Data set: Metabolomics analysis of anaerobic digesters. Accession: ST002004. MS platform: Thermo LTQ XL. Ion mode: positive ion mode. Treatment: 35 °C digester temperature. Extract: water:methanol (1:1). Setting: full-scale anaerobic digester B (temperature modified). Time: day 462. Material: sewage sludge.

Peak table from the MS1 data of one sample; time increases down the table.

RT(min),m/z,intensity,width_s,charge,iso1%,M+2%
6.90,274.307,1.1e4,12,-,-,-
6.90,274.314,9.8e3,11,-,-,-
6.90,274.235,9.5e3,11,-,-,-
6.92,275.271,3.6e4,14,-,-,-
6.92,326.067,1.2e4,24,-,-,-
6.92,112.888,1.1e4,11,-,-,-
6.92,521.334,1.1e4,13,-,-,-
6.93,258.242,1.2e5,8,1,18,-
6.93,275.269,2.1e4,12,-,-,-
6.93,316.295,1.4e4,12,-,-,-
6.93,105.042,7.8e3,32,-,-,-
6.95,101.071,2.8e5,21,-,-,-
6.95,368.425,4.5e4,10,-,-,-
6.95,518.316,1.2e4,22,-,-,-
6.95,112.624,7.8e3,8,-,-,-
6.96,284.098,1.5e5,17,1,9,-
6.96,287.116,6.8e4,11,-,-,-
6.96,520.331,5.3e4,23,-,-,-
6.96,358.368,3.0e4,32,1,36,-
6.96,274.142,1.9e4,8,-,-,-
6.96,114.091,1.5e4,16,-,-,-
6.96,325.073,1.3e4,18,-,-,-
6.96,274.312,9.9e3,9,-,-,-
6.96,242.237,8.4e3,11,-,-,-
6.98,79.989,2.4e5,10,-,-,-
6.98,356.352,2.7e4,32,-,-,-
6.98,274.255,2.6e4,13,-,-,-
6.98,541.261,1.6e4,13,-,-,-
6.98,392.254,1.2e4,13,-,-,-
6.99,306.080,1.3e4,14,-,-,-
7.00,118.086,5.1e4,27,-,-,-
7.00,322.054,3.3e4,13,-,-,-
7.00,112.050,2.3e4,14,-,-,-
7.00,274.240,1.7e4,6,-,-,-
7.00,313.154,1.4e4,9,-,-,-
7.00,369.428,1.4e4,11,-,-,-
7.00,411.321,9.7e3,19,-,-,-
7.02,111.066,2.3e4,20,-,-,-
7.02,286.273,1.2e4,20,-,-,-
7.02,362.326,1.2e4,14,-,-,-
7.04,60.044,3.3e5,5,-,-,-
7.04,318.300,3.0e5,11,1,16,-
7.04,246.242,1.0e5,11,1,14,-
7.04,330.336,4.6e4,20,-,-,-
7.04,378.321,9.0e3,78,-,-,-
7.04,204.995,7.5e3,8,-,-,-
7.05,260.222,2.3e4,13,-,-,-
7.05,176.139,2.2e4,16,-,-,-
7.05,429.318,2.1e4,18,-,-,-
7.05,228.098,1.2e4,14,-,-,-
7.05,388.253,9.7e3,11,-,-,-
7.05,267.172,8.6e3,17,-,-,-
7.05,284.331,7.9e3,14,-,-,-
7.06,165.109,9.4e4,16,-,-,-
7.06,328.321,3.3e4,24,1,27,-
7.06,316.320,1.0e4,22,-,-,-
7.08,302.305,8.3e4,25,1,19,-
7.08,370.331,4.7e4,21,1,23,-
7.09,331.340,1.2e4,20,-,-,-
7.11,287.116,6.7e4,6,-,-,-
7.11,178.125,1.2e4,42,-,-,-
7.11,482.404,8.1e3,13,-,-,-
7.12,372.347,5.0e4,21,1,23,-
7.12,390.357,9.0e3,18,-,-,-
7.14,60.044,3.2e5,7,-,-,-
7.14,123.091,1.6e5,15,-,-,-
7.14,244.263,1.2e5,7,1,12,-
7.14,320.294,1.3e4,12,-,-,-
7.14,314.268,9.5e3,12,-,-,-
7.15,74.096,7.3e4,25,-,-,-
7.15,260.258,1.5e4,12,-,-,-
7.15,228.268,1.1e4,6,-,-,-
7.17,344.166,1.4e4,27,-,-,-
7.17,214.253,1.2e4,11,-,-,-
7.17,346.306,8.6e3,8,-,-,-
7.17,325.227,7.6e3,10,-,-,-
7.18,246.206,1.8e5,25,-,-,-
7.18,564.357,4.2e4,20,1,39,-
7.18,371.265,1.7e4,16,-,-,-
7.18,114.091,1.7e4,11,-,-,-
7.18,536.326,1.5e4,22,-,-,-
7.18,204.141,1.1e4,10,-,-,-
7.18,286.310,8.9e3,5,-,-,-
7.20,288.253,1.3e5,14,1,18,-
7.20,218.211,6.3e4,10,-,-,-
7.20,393.247,2.0e4,17,-,-,-
7.20,585.287,1.6e4,19,-,-,-
7.20,629.314,1.3e4,9,-,-,-
7.20,225.134,1.1e4,13,-,-,-
7.20,609.388,1.0e4,8,-,-,-
7.21,151.096,8.7e3,7,-,-,-
7.23,112.895,1.6e4,10,-,-,-
7.23,212.086,9.9e3,13,-,-,-
7.23,463.302,9.9e3,4,-,-,-
7.23,164.117,9.4e3,4,-,-,-
7.24,287.116,9.1e4,8,-,-,-
7.24,186.221,6.9e4,7,-,-,-
7.24,334.295,6.5e4,5,1,15,-
7.24,200.237,6.2e4,6,1,13,-
7.24,302.268,2.7e4,5,-,-,-
7.24,230.253,2.7e4,7,-,-,-
7.24,286.108,1.7e4,13,-,-,-
7.24,321.152,1.5e4,26,-,-,-
7.24,409.220,8.5e3,14,-,-,-
7.26,165.109,1.1e5,9,-,-,-
7.26,258.279,2.0e4,13,-,-,-
7.26,120.966,1.5e4,30,-,-,-
7.26,81.044,8.1e3,14,-,-,-
7.29,392.254,9.9e3,13,-,-,-
7.30,204.141,9.7e3,9,-,-,-
7.32,287.116,8.6e4,4,1,11,-
7.32,104.992,1.5e4,14,-,-,-
7.32,502.372,1.4e4,10,-,-,-
7.32,326.305,1.1e4,10,-,-,-
7.32,197.165,8.5e3,14,-,-,-
7.33,64.015,2.1e5,43,-,-,-
7.33,391.284,9.7e3,8,-,-,-
7.35,359.240,2.1e4,10,-,-,-
7.35,376.226,1.2e4,11,-,-,-
7.35,164.117,1.2e4,6,-,-,-
7.35,164.171,9.6e3,26,-,-,-
7.35,124.094,8.9e3,23,-,-,-
7.35,105.042,7.6e3,9,-,-,-
7.36,286.273,6.0e4,6,-,-,-
7.36,155.154,2.0e4,12,-,-,-
7.36,629.314,1.4e4,12,-,-,-
7.36,316.196,1.0e4,29,-,-,-
7.36,165.965,8.2e3,11,-,-,-
7.38,140.001,3.6e4,21,-,-,-
7.38,136.939,1.4e4,8,-,-,-
7.38,325.072,1.1e4,8,-,-,-
7.38,81.044,1.1e4,14,-,-,-
7.38,463.301,1.0e4,7,-,-,-
7.38,435.251,9.1e3,29,-,-,-
7.39,79.989,3.0e5,15,-,-,-
7.39,130.158,2.8e5,5,1,5,-
7.39,74.096,6.1e4,15,-,-,-
7.39,274.237,2.1e4,25,-,-,-
7.39,337.125,1.3e4,19,-,-,-
7.39,382.028,1.0e4,8,-,-,-
7.39,120.966,9.6e3,6,-,-,-
7.39,479.276,9.1e3,11,-,-,-
7.41,608.384,3.3e4,21,-,-,-
7.41,286.105,1.6e4,18,-,-,-
7.41,580.352,1.6e4,8,-,-,-
7.41,286.123,1.1e4,4,-,-,-
7.41,164.079,9.0e3,13,-,-,-
7.41,287.277,8.7e3,9,-,-,-
7.41,112.050,7.6e3,16,-,-,-
7.42,165.109,9.7e4,4,-,-,-
7.42,112.895,1.1e4,17,-,-,-
7.44,60.044,3.5e5,5,-,-,-
7.44,279.170,8.7e4,20,1,18,-
7.44,399.358,2.4e4,4,-,-,-
7.45,609.387,1.2e4,9,-,-,-
7.45,212.086,8.0e3,5,-,-,-
7.47,260.222,1.7e4,18,-,-,-
7.47,739.571,1.5e4,38,-,-,-
7.47,303.141,1.5e4,8,-,-,-
7.48,286.119,3.7e4,5,-,-,-
7.48,361.730,3.4e4,14,-,-,-
7.48,228.232,1.3e4,8,-,-,-
7.50,359.221,2.2e4,21,-,-,-
7.50,297.126,1.6e4,21,-,-,-
7.50,363.227,1.1e4,8,-,-,-
7.50,601.281,8.8e3,10,-,-,-
7.51,717.467,3.2e5,12,1,40,7
7.51,340.259,1.7e5,6,2,30,-
7.51,753.435,5.5e4,21,-,-,-
7.51,738.568,5.3e4,35,-,-,-
7.51,306.264,1.2e4,18,-,-,-
7.53,361.229,7.8e4,13,-,-,-
7.53,319.115,4.7e4,22,-,-,-
7.53,146.093,2.1e4,9,-,-,-
7.53,351.250,9.6e3,8,-,-,-
7.54,698.484,5.3e4,7,2,71,-
7.54,298.186,4.2e4,20,-,-,-
7.54,652.411,3.0e4,19,-,-,-
7.54,755.431,1.7e4,14,-,-,-
7.54,288.117,1.3e4,13,-,-,-
7.54,624.379,1.2e4,12,-,-,-
7.56,673.339,1.3e4,16,-,-,-
7.56,780.453,1.2e4,13,-,-,-
7.56,482.403,9.2e3,8,-,-,-
7.56,360.229,8.7e3,18,-,-,-
7.57,165.109,1.0e5,9,-,-,-
7.57,265.154,4.1e4,12,-,-,-
7.57,359.244,4.0e4,12,2,39,-
7.57,268.097,3.2e4,20,-,-,-
7.57,754.439,3.1e4,10,-,-,-
7.57,679.488,2.3e4,9,-,-,-
7.57,114.091,1.7e4,36,-,-,-
7.57,131.162,1.4e4,21,-,-,-
7.57,378.238,1.2e4,32,-,-,-
7.57,359.430,1.0e4,12,-,-,-
7.58,359.240,4.6e4,17,2,34,-
7.58,359.223,3.9e4,15,2,39,-
7.58,358.270,1.9e4,11,-,-,-
7.58,501.785,1.4e4,9,-,-,-
7.58,391.284,1.1e4,17,-,-,-
7.58,199.180,1.0e4,12,-,-,-
7.58,359.035,9.0e3,7,-,-,-
7.60,360.737,3.7e4,14,-,-,-
7.60,146.980,1.6e4,18,-,-,-
7.60,250.180,1.4e4,4,-,-,-
7.60,303.141,7.5e3,7,-,-,-
7.61,358.270,2.6e4,16,-,-,-
7.61,704.503,1.9e4,9,-,-,-
7.61,653.414,1.4e4,7,-,-,-
7.63,737.565,1.2e5,33,-,-,-
7.63,262.201,1.7e4,20,-,-,-
7.63,112.895,1.4e4,23,-,-,-
7.64,286.122,1.7e4,8,-,-,-
7.66,197.164,1.5e4,20,-,-,-
7.67,155.154,4.4e4,12,-,-,-
7.69,164.113,5.7e4,6,-,-,-
7.69,286.107,2.6e4,10,-,-,-
7.69,59.061,2.4e4,9,-,-,-
7.69,696.437,2.1e4,19,-,-,-
7.69,479.277,1.2e4,8,-,-,-
7.69,124.086,1.2e4,11,-,-,-
7.69,194.643,1.0e4,51,-,-,-
7.69,382.028,9.4e3,16,-,-,-
7.70,289.097,1.4e4,4,-,-,-
7.72,64.015,3.0e5,22,-,-,-
7.72,146.094,1.9e4,5,-,-,-
7.72,96.921,1.3e4,31,-,-,-
7.72,435.251,7.8e3,12,-,-,-
7.73,81.987,1.9e4,12,-,-,-
7.75,83.060,1.0e4,18,-,-,-
7.75,362.211,9.7e3,8,-,-,-
7.76,161.107,3.8e4,5,-,-,-
7.76,144.080,2.7e4,4,-,-,-
7.76,122.096,1.6e4,7,-,-,-
7.78,164.106,3.5e4,5,-,-,-
7.78,326.067,1.4e4,40,-,-,-
7.79,246.206,1.9e5,24,1,11,-
7.79,164.103,2.6e4,13,-,-,-
7.79,164.099,1.2e4,11,-,-,-
7.79,398.002,1.0e4,17,-,-,-
7.79,358.367,9.2e3,24,-,-,-
7.79,309.098,8.5e3,10,-,-,-
7.79,438.379,8.1e3,4,-,-,-
7.81,370.179,2.2e4,5,-,-,-
7.81,69.044,1.1e4,15,-,-,-
7.81,232.190,1.0e4,31,-,-,-
7.82,379.249,2.0e4,11,-,-,-
7.82,288.117,1.5e4,13,-,-,-
7.82,389.712,1.5e4,7,-,-,-
7.82,111.091,1.4e4,13,-,-,-
7.82,356.352,1.3e4,10,-,-,-
7.82,306.264,8.3e3,12,-,-,-
7.82,370.734,7.8e3,10,-,-,-
7.84,279.159,1.7e4,13,-,-,-
7.84,740.463,1.5e4,11,-,-,-
7.84,455.347,1.3e4,39,-,-,-
7.84,479.276,9.7e3,13,-,-,-
7.84,370.331,9.0e3,17,-,-,-
7.84,378.321,8.2e3,13,-,-,-
7.85,318.181,1.8e4,10,-,-,-
7.85,164.171,1.5e4,63,-,-,-
7.85,302.305,1.4e4,31,-,-,-
7.85,286.122,1.4e4,7,-,-,-
7.85,668.406,9.4e3,13,-,-,-
7.87,286.106,1.7e4,29,-,-,-
7.87,124.095,1.0e4,7,-,-,-
7.87,114.892,7.9e3,11,-,-,-
7.88,104.992,1.6e4,20,-,-,-
7.88,146.099,1.3e4,17,-,-,-
7.88,281.116,9.5e3,13,-,-,-
7.88,189.032,9.4e3,30,-,-,-
7.90,60.044,3.2e5,5,-,-,-
7.90,286.106,2.0e4,16,-,-,-
7.90,419.276,1.8e4,19,-,-,-
7.90,251.069,8.6e3,9,-,-,-
7.91,265.154,3.8e4,8,-,-,-
7.91,344.254,3.4e4,17,-,-,-
7.91,325.072,1.7e4,33,-,-,-
7.91,326.066,1.2e4,29,-,-,-
7.91,411.321,9.5e3,18,-,-,-
7.91,242.087,8.6e3,26,-,-,-
7.91,449.217,8.0e3,9,-,-,-
7.91,82.970,7.9e3,22,-,-,-
7.93,60.044,3.5e5,4,-,-,-
7.93,368.752,1.4e4,5,-,-,-
7.93,391.284,9.7e3,21,-,-,-
7.93,330.336,8.9e3,13,-,-,-
7.93,160.107,8.2e3,6,-,-,-
7.94,64.015,2.9e5,7,-,-,-
7.94,140.001,1.0e5,34,-,-,-
7.94,263.142,4.8e4,18,-,-,-
7.94,268.103,1.7e4,13,-,-,-
7.94,411.727,1.6e4,11,2,46,-
7.94,81.987,1.6e4,10,-,-,-
7.94,167.110,1.0e4,21,-,-,-
7.94,124.086,1.0e4,22,-,-,-
7.94,784.490,9.7e3,10,-,-,-
7.94,243.287,9.3e3,22,-,-,-
7.94,225.134,8.2e3,13,-,-,-
7.96,401.262,4.7e4,13,2,30,-
7.96,81.044,1.1e4,53,-,-,-
7.96,77.004,7.9e3,13,-,-,-
7.97,165.109,2.1e5,23,-,-,-
7.97,390.765,1.7e4,6,-,-,-
7.97,114.091,1.6e4,28,-,-,-
7.97,366.202,1.1e4,23,-,-,-
7.99,380.301,2.2e4,4,-,-,-
7.99,306.264,1.2e4,4,-,-,-
8.00,180.138,1.5e4,8,-,-,-
8.02,64.015,2.3e5,4,-,-,-
8.02,472.316,1.0e5,10,2,41,-
8.02,267.170,1.9e4,6,-,-,-
8.02,500.380,1.5e4,17,-,-,-
8.02,382.778,9.3e3,4,-,-,-
8.02,98.975,7.5e3,7,-,-,-
8.03,453.343,1.2e5,6,2,36,-
8.03,268.097,2.6e4,10,-,-,-
8.03,475.325,1.8e4,13,-,-,-
8.03,266.156,1.7e4,18,-,-,-
8.03,483.312,1.1e4,10,2,73,-
8.03,104.992,8.6e3,5,-,-,-
8.05,267.133,1.3e4,15,-,-,-
8.06,165.109,2.1e5,9,-,-,-
8.06,164.115,4.1e4,22,-,-,-
8.06,423.275,3.1e4,13,2,53,-
8.06,178.122,1.9e4,27,-,-,-
8.06,402.313,1.8e4,7,-,-,-
8.06,412.778,1.5e4,8,-,-,-
8.06,433.740,1.4e4,14,-,-,-
8.06,171.068,1.1e4,10,-,-,-
8.08,146.093,1.6e4,10,-,-,-
8.09,138.091,4.8e4,4,-,-,-
8.09,295.165,2.8e4,22,-,-,-
8.09,434.791,1.5e4,7,-,-,-
8.09,112.896,1.0e4,17,-,-,-
8.11,424.327,1.8e4,5,-,-,-
8.11,114.091,1.4e4,9,-,-,-
8.11,121.065,9.2e3,9,-,-,-
8.12,455.752,1.6e4,11,2,56,-
8.12,100.112,8.6e3,11,-,-,-
8.14,445.288,3.7e4,15,2,46,-
8.14,409.259,1.9e4,9,-,-,-
8.14,123.095,1.5e4,12,-,-,-
8.15,109.076,2.0e4,11,-,-,-
8.15,446.340,1.7e4,6,-,-,-
8.15,467.300,1.3e4,10,-,-,-
8.15,164.122,1.2e4,13,-,-,-
8.15,309.180,9.3e3,6,-,-,-
8.15,60.057,8.3e3,18,-,-,-
8.15,345.170,7.5e3,10,-,-,-
8.17,281.149,1.6e4,6,-,-,-
8.17,196.952,1.2e4,5,-,-,-
8.18,166.106,1.4e5,54,-,-,-
8.18,60.063,2.2e4,22,-,-,-
8.18,164.079,1.5e4,32,-,-,-
8.18,456.805,1.5e4,9,-,-,-
8.20,409.259,1.7e4,11,-,-,-
8.20,295.165,1.3e4,6,-,-,-
8.20,107.055,9.0e3,32,-,-,-
8.20,293.127,8.1e3,10,-,-,-
8.21,316.223,3.0e4,10,-,-,-
8.21,330.239,2.5e4,14,-,-,-
8.21,95.060,1.3e4,9,-,-,-
8.21,449.216,8.8e3,20,-,-,-
8.23,237.123,3.7e4,9,1,15,-
8.23,458.297,1.4e4,11,-,-,-
8.23,478.816,1.1e4,5,2,71,-
8.23,150.094,1.1e4,44,-,-,-
8.23,97.076,9.7e3,48,-,-,-
8.23,267.172,7.4e3,11,-,-,-
8.24,350.068,4.9e4,23,-,-,-
8.24,164.115,2.2e4,13,-,-,-
8.24,81.988,1.6e4,20,-,-,-
8.24,200.139,1.6e4,27,-,-,-
8.24,370.998,1.5e4,25,-,-,-
8.24,468.352,1.4e4,6,2,66,-
8.24,286.129,1.1e4,9,-,-,-
8.24,100.112,8.6e3,14,-,-,-
8.24,275.277,7.5e3,8,-,-,-
8.26,118.086,6.1e4,37,-,-,-
8.26,202.180,2.6e4,10,-,-,-
8.27,165.109,2.3e5,22,1,5,-
8.27,109.076,1.4e4,13,-,-,-
8.27,477.765,1.3e4,16,-,-,-
8.27,500.830,1.0e4,12,-,-,-
8.27,441.308,8.3e3,14,-,-,-
8.27,309.099,8.0e3,4,-,-,-
8.29,467.301,3.0e4,7,2,46,-
8.29,253.085,2.0e4,14,-,-,-
8.30,401.276,1.0e4,13,-,-,-
8.30,273.030,9.3e3,16,-,-,-
8.32,333.042,8.0e4,23,1,9,15
8.32,146.094,1.4e4,20,-,-,-
8.32,165.115,1.2e4,22,-,-,-
8.32,685.486,9.4e3,13,-,-,-
8.32,167.110,8.6e3,31,-,-,-
8.33,64.015,3.2e5,14,-,-,-
8.33,268.097,2.2e4,12,-,-,-
8.33,350.207,1.4e4,13,-,-,-
8.33,490.366,1.3e4,8,-,-,-
